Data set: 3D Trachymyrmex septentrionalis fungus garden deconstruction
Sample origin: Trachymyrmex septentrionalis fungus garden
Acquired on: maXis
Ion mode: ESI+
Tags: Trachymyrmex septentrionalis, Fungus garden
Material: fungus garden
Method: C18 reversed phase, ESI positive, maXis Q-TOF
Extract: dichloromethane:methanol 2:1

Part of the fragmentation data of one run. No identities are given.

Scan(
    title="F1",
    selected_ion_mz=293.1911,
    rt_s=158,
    mz_values=[102.0930, 123.1181, 145.0507, 193.1377, 202.1079, 203.1106, 228.1230],
    intensity_values=[32, 24, 19, 4, 100, 8, 7]
)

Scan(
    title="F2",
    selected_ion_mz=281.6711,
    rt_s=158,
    mz_values=[110.0741, 120.0808, 121.0902, 166.0614, 204.0459, 209.1404, 220.1075, 233.1447, 237.1342, 238.1264],
    intensity_values=[75, 26, 20, 68, 19, 42, 54, 35, 100, 22]
)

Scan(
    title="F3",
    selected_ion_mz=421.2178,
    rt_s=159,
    mz_values=[98.0982, 133.0503, 144.1023, 145.1049, 216.1219, 244.1156, 262.1282, 263.1309, 276.1447, 363.1618],
    intensity_values=[21, 75, 98, 12, 10, 13, 100, 21, 63, 14]
)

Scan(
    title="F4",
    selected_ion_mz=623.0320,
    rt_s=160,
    mz_values=[393.9706, 413.9777, 415.9711, 455.9879, 475.9930, 477.9885, 540.0060, 541.0082, 558.0164, 623.0326],
    intensity_values=[23, 15, 15, 22, 25, 41, 100, 11, 34, 88]
)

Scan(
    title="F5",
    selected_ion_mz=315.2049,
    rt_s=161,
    mz_values=[102.0929, 123.1181, 129.1055, 145.0525, 170.0834, 189.0772, 202.1071, 246.1325, 260.0570, 302.1945],
    intensity_values=[58, 44, 16, 18, 10, 23, 100, 45, 20, 31]
)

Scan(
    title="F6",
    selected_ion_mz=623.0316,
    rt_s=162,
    mz_values=[393.9696, 413.9760, 415.9729, 455.9868, 475.9926, 477.9886, 540.0062, 541.0093, 558.0174, 623.0317],
    intensity_values=[25, 15, 16, 19, 23, 42, 100, 12, 34, 96]
)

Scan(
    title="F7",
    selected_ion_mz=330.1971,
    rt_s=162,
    mz_values=[110.0731, 116.1102, 166.0609, 213.1295, 220.1034, 233.1422, 237.1349, 251.1490, 261.1353, 279.1436],
    intensity_values=[55, 36, 33, 24, 19, 42, 100, 19, 51, 51]
)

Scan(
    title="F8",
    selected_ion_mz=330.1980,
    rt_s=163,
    mz_values=[110.0737, 116.0709, 116.1072, 166.0624, 213.1220, 233.1387, 237.1354, 251.1501, 261.1352, 279.1464],
    intensity_values=[38, 14, 18, 44, 17, 25, 100, 16, 40, 26]
)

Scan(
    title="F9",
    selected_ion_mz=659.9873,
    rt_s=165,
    mz_values=[116.0724, 166.0649, 213.1240, 237.1344, 261.1303, 310.1787, 311.1868, 350.2192, 376.1994, 602.0211],
    intensity_values=[13, 9, 43, 53, 10, 100, 16, 22, 9, 10]
)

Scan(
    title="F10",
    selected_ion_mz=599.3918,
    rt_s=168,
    mz_values=[184.1704, 185.1743, 216.1240, 242.1424, 245.1493, 298.2005, 302.1938, 385.2708, 499.2978, 599.3865],
    intensity_values=[82, 11, 100, 13, 20, 49, 11, 18, 10, 55]
)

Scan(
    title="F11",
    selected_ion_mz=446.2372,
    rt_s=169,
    mz_values=[102.0935, 103.0973, 123.1179, 128.1098, 145.0534, 184.1673, 187.1029, 190.0723, 197.0924, 446.2381],
    intensity_values=[100, 5, 21, 16, 21, 12, 5, 9, 4, 30]
)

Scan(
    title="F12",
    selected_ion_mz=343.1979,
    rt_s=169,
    mz_values=[102.0929, 123.1167, 145.0515, 162.0786, 202.1077, 228.1184],
    intensity_values=[5, 15, 26, 4, 100, 5]
)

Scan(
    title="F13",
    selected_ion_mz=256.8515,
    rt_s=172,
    mz_values=[102.0937, 116.1114, 123.1193, 145.0505, 162.0766, 169.0997, 202.1089, 203.1087, 227.1392, 245.1470],
    intensity_values=[35, 9, 31, 58, 12, 11, 100, 14, 14, 12]
)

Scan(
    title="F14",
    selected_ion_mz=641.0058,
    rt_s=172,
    mz_values=[213.1236, 293.1268, 301.2058, 518.0206, 538.0125, 600.3767, 602.0236, 603.0159, 622.0352, 639.2729],
    intensity_values=[15, 11, 10, 9, 9, 14, 100, 14, 9, 12]
)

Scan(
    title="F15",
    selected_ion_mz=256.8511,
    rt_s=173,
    mz_values=[102.0919, 123.1177, 128.1054, 145.0500, 146.0542, 184.1707, 202.1086, 203.1114, 227.1414, 228.1226],
    intensity_values=[51, 49, 7, 34, 8, 12, 100, 11, 10, 11]
)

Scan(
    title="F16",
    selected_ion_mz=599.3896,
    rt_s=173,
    mz_values=[102.0931, 123.1183, 184.1688, 202.1064, 216.1227, 298.2028, 385.2675, 386.2724, 416.2271, 599.3937],
    intensity_values=[81, 24, 29, 33, 100, 37, 46, 19, 22, 90]
)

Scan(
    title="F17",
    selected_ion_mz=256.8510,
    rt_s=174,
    mz_values=[95.0877, 102.0936, 123.1169, 128.1062, 145.0495, 162.0762, 202.1077, 203.1168, 228.1214, 245.1458],
    intensity_values=[6, 83, 53, 8, 33, 9, 100, 11, 8, 10]
)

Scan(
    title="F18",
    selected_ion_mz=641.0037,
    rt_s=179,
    mz_values=[213.1247, 260.1544, 310.1783, 379.1563, 455.9798, 543.3299, 582.0252, 602.0231, 603.0350, 620.9788],
    intensity_values=[21, 7, 17, 9, 10, 7, 7, 100, 19, 7]
)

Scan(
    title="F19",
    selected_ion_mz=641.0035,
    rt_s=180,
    mz_values=[125.9942, 201.1237, 213.1182, 230.1380, 406.2421, 582.0084, 602.0338, 603.0309, 637.9773, 639.2960],
    intensity_values=[20, 24, 19, 15, 23, 18, 100, 32, 36, 21]
)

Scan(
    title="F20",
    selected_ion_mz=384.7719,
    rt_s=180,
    mz_values=[102.0917, 103.0970, 123.1157, 124.1219, 184.1678, 202.1083, 228.1093, 284.1845, 323.1436, 382.1892],
    intensity_values=[100, 17, 24, 14, 20, 78, 10, 28, 10, 13]
)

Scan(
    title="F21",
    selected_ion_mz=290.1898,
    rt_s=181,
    mz_values=[99.0431, 101.0266, 102.0940, 123.1173, 145.0499, 162.0757, 202.1073, 203.1116, 228.1235, 247.0474],
    intensity_values=[6, 5, 22, 24, 32, 8, 100, 6, 5, 10]
)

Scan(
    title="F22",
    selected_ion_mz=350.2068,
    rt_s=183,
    mz_values=[115.0411, 123.1189, 143.0942, 145.0507, 159.0673, 202.1071, 203.1101, 216.1228, 245.1512, 324.2172],
    intensity_values=[12, 33, 13, 9, 25, 100, 9, 78, 12, 14]
)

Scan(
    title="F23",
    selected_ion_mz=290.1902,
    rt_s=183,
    mz_values=[102.0926, 123.1203, 145.0513, 162.0787, 202.1075, 203.1120, 221.0686, 245.1507, 247.0469, 265.0591],
    intensity_values=[25, 14, 22, 5, 100, 9, 5, 7, 4, 4]
)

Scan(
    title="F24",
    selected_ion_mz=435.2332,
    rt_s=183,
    mz_values=[98.0986, 102.0939, 123.1196, 133.0506, 134.0542, 144.1028, 202.1083, 258.1354, 276.1437, 277.1480],
    intensity_values=[9, 9, 7, 100, 7, 19, 31, 22, 84, 8]
)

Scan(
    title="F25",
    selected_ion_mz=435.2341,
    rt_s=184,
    mz_values=[102.0919, 123.1201, 133.0501, 144.1040, 145.0533, 202.1083, 258.1302, 276.1432, 284.1835, 285.1834],
    intensity_values=[21, 19, 100, 20, 22, 91, 24, 86, 17, 21]
)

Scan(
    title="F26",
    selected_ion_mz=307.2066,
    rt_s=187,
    mz_values=[102.0941, 115.0416, 116.1082, 123.1187, 142.1234, 145.0497, 159.0641, 202.1077, 203.1109, 216.1225],
    intensity_values=[7, 13, 44, 49, 8, 18, 17, 100, 10, 58]
)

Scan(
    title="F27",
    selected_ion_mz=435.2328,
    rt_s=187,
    mz_values=[123.1198, 133.0505, 134.0542, 144.1015, 202.1073, 230.1397, 240.1189, 258.1320, 276.1438, 277.1472],
    intensity_values=[7, 78, 8, 31, 36, 9, 7, 24, 100, 13]
)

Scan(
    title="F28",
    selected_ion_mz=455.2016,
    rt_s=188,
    mz_values=[120.0817, 130.0675, 132.0826, 133.0851, 178.0873, 179.0924, 250.1072, 278.1033, 296.1142, 297.1183],
    intensity_values=[9, 6, 59, 6, 100, 10, 7, 18, 61, 8]
)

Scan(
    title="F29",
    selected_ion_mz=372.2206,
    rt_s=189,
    mz_values=[115.0772, 123.1132, 143.0930, 158.1207, 178.0852, 189.0729, 201.1231, 202.1095, 216.1211, 246.1314],
    intensity_values=[13, 13, 15, 19, 16, 18, 14, 100, 45, 50]
)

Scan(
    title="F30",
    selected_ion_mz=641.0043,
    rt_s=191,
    mz_values=[179.0474, 213.1235, 455.9861, 517.9975, 525.2856, 529.2828, 538.0128, 602.0212, 603.0259, 639.3531],
    intensity_values=[6, 13, 7, 7, 7, 8, 8, 100, 17, 6]
)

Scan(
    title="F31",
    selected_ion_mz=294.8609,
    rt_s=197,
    mz_values=[102.0940, 123.1185, 145.0506, 159.0651, 202.1070, 203.1124, 216.1229, 227.1382, 228.1252, 245.1492],
    intensity_values=[22, 30, 30, 13, 100, 20, 43, 14, 13, 14]
)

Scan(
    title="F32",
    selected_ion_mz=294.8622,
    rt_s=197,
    mz_values=[99.0436, 102.0934, 123.1185, 145.0508, 159.0676, 202.1077, 203.1119, 216.1224, 245.1481, 284.1883],
    intensity_values=[7, 37, 35, 30, 21, 100, 13, 44, 15, 9]
)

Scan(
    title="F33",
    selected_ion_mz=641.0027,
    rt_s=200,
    mz_values=[155.0726, 199.1796, 330.0486, 411.1942, 415.2168, 518.0007, 601.9561, 602.0276, 603.0255, 640.9951],
    intensity_values=[6, 9, 5, 5, 5, 10, 6, 100, 10, 16]
)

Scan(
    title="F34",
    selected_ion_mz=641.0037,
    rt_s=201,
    mz_values=[213.1232, 310.1823, 520.0153, 561.9899, 579.5559, 582.0103, 595.2598, 602.0232, 603.0289, 639.2722],
    intensity_values=[10, 9, 7, 7, 6, 8, 7, 100, 15, 6]
)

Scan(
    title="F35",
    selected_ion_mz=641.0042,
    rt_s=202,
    mz_values=[136.0816, 213.1189, 301.1455, 540.0081, 582.0095, 602.0237, 603.0339, 622.0489, 622.2057, 637.9712],
    intensity_values=[7, 9, 8, 8, 10, 100, 11, 9, 6, 8]
)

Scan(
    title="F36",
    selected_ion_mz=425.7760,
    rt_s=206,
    mz_values=[123.1156, 145.0511, 202.1077, 203.1104, 216.1267, 228.1174, 284.1825, 285.1804, 324.2173, 425.7822],
    intensity_values=[14, 21, 100, 19, 10, 7, 14, 13, 10, 8]
)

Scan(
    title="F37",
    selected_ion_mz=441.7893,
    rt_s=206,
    mz_values=[102.0913, 123.1191, 128.1086, 159.0674, 184.1693, 202.1081, 216.1230, 245.1478, 284.1848, 327.2219],
    intensity_values=[40, 21, 25, 19, 14, 100, 67, 18, 24, 10]
)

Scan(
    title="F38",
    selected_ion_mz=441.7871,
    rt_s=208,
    mz_values=[102.0946, 123.1167, 162.0916, 202.1067, 216.1230, 217.1268, 245.1516, 284.1900, 285.1790, 321.1794],
    intensity_values=[31, 24, 88, 99, 100, 20, 20, 28, 20, 38]
)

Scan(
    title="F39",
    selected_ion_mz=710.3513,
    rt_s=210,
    mz_values=[213.1273, 220.0954, 248.0903, 249.0936, 250.1001, 285.2047, 385.1476, 386.1548, 498.2343, 499.2332],
    intensity_values=[34, 72, 96, 15, 10, 10, 100, 9, 24, 9]
)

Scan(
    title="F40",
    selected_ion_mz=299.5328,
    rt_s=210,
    mz_values=[116.1095, 123.1201, 124.1235, 145.0529, 146.0594, 159.0657, 202.1059, 203.1087, 216.1243, 246.1346],
    intensity_values=[33, 23, 11, 17, 12, 13, 100, 20, 24, 17]
)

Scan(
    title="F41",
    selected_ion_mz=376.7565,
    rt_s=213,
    mz_values=[178.0512, 179.0538, 192.0634, 202.1095, 234.1132, 235.1151],
    intensity_values=[21, 6, 7, 5, 100, 15]
)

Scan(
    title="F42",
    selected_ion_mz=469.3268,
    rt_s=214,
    mz_values=[102.0930, 103.0958, 123.1187, 168.1411, 258.0172, 286.1606, 292.1193, 311.1281, 354.0813, 469.3269],
    intensity_values=[100, 10, 34, 14, 7, 17, 12, 7, 8, 74]
)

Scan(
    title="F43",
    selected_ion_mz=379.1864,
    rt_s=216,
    mz_values=[145.0435, 147.0472, 166.0511, 178.0517, 192.0734, 202.1112, 220.0958, 221.0986, 234.1124, 235.1188],
    intensity_values=[6, 9, 21, 34, 6, 7, 70, 7, 100, 11]
)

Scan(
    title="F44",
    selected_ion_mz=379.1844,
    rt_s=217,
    mz_values=[147.0447, 166.0503, 178.0517, 202.1069, 220.0607, 220.0968, 221.1031, 232.0644, 234.1126, 331.2199],
    intensity_values=[6, 10, 22, 18, 10, 100, 14, 4, 33, 6]
)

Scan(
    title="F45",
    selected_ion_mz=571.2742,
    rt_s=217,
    mz_values=[133.0859, 166.0531, 178.0508, 213.1252, 234.1127, 235.1187, 244.1149, 262.1094, 285.2052, 359.1613],
    intensity_values=[7, 7, 27, 23, 100, 18, 7, 17, 6, 6]
)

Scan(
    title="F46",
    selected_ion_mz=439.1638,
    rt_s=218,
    mz_values=[202.1075, 221.0501, 231.0951, 239.0602, 257.0699, 258.0697, 275.0801, 276.0854],
    intensity_values=[6, 6, 5, 12, 44, 5, 100, 8]
)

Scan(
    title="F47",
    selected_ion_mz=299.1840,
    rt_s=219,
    mz_values=[116.1069, 123.1194, 145.0493, 159.0628, 165.1133, 202.1072, 203.1131, 257.0700, 275.0809, 299.1845],
    intensity_values=[21, 12, 29, 13, 11, 100, 13, 20, 33, 21]
)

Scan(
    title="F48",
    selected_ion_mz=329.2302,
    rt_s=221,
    mz_values=[123.1187, 145.0496, 172.0947, 190.0716, 202.1057, 216.1266, 245.1537, 284.1920, 311.2193, 329.2295],
    intensity_values=[3, 8, 2, 2, 13, 3, 2, 2, 2, 100]
)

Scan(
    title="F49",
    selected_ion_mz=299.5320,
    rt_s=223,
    mz_values=[123.1191, 143.0948, 145.0497, 159.0672, 168.1044, 202.1091, 216.1201, 228.1251, 245.1505, 258.1681],
    intensity_values=[32, 10, 24, 12, 15, 100, 16, 13, 13, 11]
)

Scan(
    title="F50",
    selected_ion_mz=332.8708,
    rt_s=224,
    mz_values=[99.0479, 115.0395, 123.1187, 145.0513, 159.0647, 176.0919, 202.1085, 203.1072, 216.1233, 245.1577],
    intensity_values=[15, 12, 23, 38, 22, 13, 96, 14, 100, 20]
)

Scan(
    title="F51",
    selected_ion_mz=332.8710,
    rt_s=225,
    mz_values=[99.0472, 123.1188, 145.0509, 159.0662, 202.1096, 216.1240, 217.1258, 227.1421, 245.1492, 324.2285],
    intensity_values=[16, 31, 26, 34, 100, 83, 13, 20, 20, 14]
)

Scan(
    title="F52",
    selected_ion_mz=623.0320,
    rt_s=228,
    mz_values=[331.9541, 393.9704, 413.9784, 415.9732, 455.9881, 475.9932, 477.9901, 540.0063, 558.0170, 623.0329],
    intensity_values=[14, 27, 15, 13, 23, 25, 40, 100, 36, 94]
)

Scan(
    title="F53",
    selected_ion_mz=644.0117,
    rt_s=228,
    mz_values=[159.0923, 231.0825, 393.9702, 518.0032, 528.8113, 538.5978, 582.0251, 602.0278, 603.0287, 644.0123],
    intensity_values=[12, 9, 10, 9, 9, 9, 11, 100, 19, 60]
)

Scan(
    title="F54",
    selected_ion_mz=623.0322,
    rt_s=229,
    mz_values=[331.9532, 393.9708, 413.9763, 415.9712, 455.9883, 475.9937, 477.9886, 540.0059, 558.0168, 623.0322],
    intensity_values=[12, 23, 15, 14, 21, 24, 39, 100, 32, 89]
)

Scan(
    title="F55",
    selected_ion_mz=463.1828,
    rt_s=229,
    mz_values=[102.0997, 156.9971, 192.1442, 195.1170, 250.0399, 324.1898, 418.1157, 448.1603, 461.3120, 463.1814],
    intensity_values=[6, 6, 7, 6, 6, 7, 6, 12, 31, 100]
)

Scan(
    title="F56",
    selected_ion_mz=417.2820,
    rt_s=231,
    mz_values=[201.0635, 202.1123, 216.1249, 217.1004, 229.1477, 302.0984, 303.0968, 337.2051, 415.1807, 417.2823],
    intensity_values=[7, 17, 7, 10, 7, 13, 9, 8, 7, 100]
)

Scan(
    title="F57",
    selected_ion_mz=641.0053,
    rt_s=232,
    mz_values=[142.0714, 265.1449, 327.0816, 412.1131, 478.9789, 539.9948, 602.0216, 603.0240, 630.9883, 640.9991],
    intensity_values=[8, 6, 7, 6, 6, 7, 100, 13, 6, 18]
)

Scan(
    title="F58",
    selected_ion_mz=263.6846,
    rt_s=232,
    mz_values=[102.0931, 123.1189, 128.1105, 145.0497, 162.0744, 185.0961, 187.1040, 202.1072, 203.1108, 245.1554],
    intensity_values=[38, 12, 18, 34, 21, 57, 12, 100, 21, 11]
)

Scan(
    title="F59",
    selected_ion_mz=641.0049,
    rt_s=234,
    mz_values=[177.1103, 181.0601, 268.1296, 285.0690, 382.2480, 518.0136, 540.0082, 602.0222, 603.0242, 641.0017],
    intensity_values=[6, 6, 7, 8, 6, 9, 11, 100, 14, 15]
)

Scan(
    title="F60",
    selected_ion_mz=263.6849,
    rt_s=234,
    mz_values=[102.0926, 103.0969, 123.1195, 127.0344, 145.0551, 162.0826, 185.0997, 186.1016, 202.1070, 203.1133],
    intensity_values=[52, 14, 36, 10, 16, 16, 30, 22, 100, 19]
)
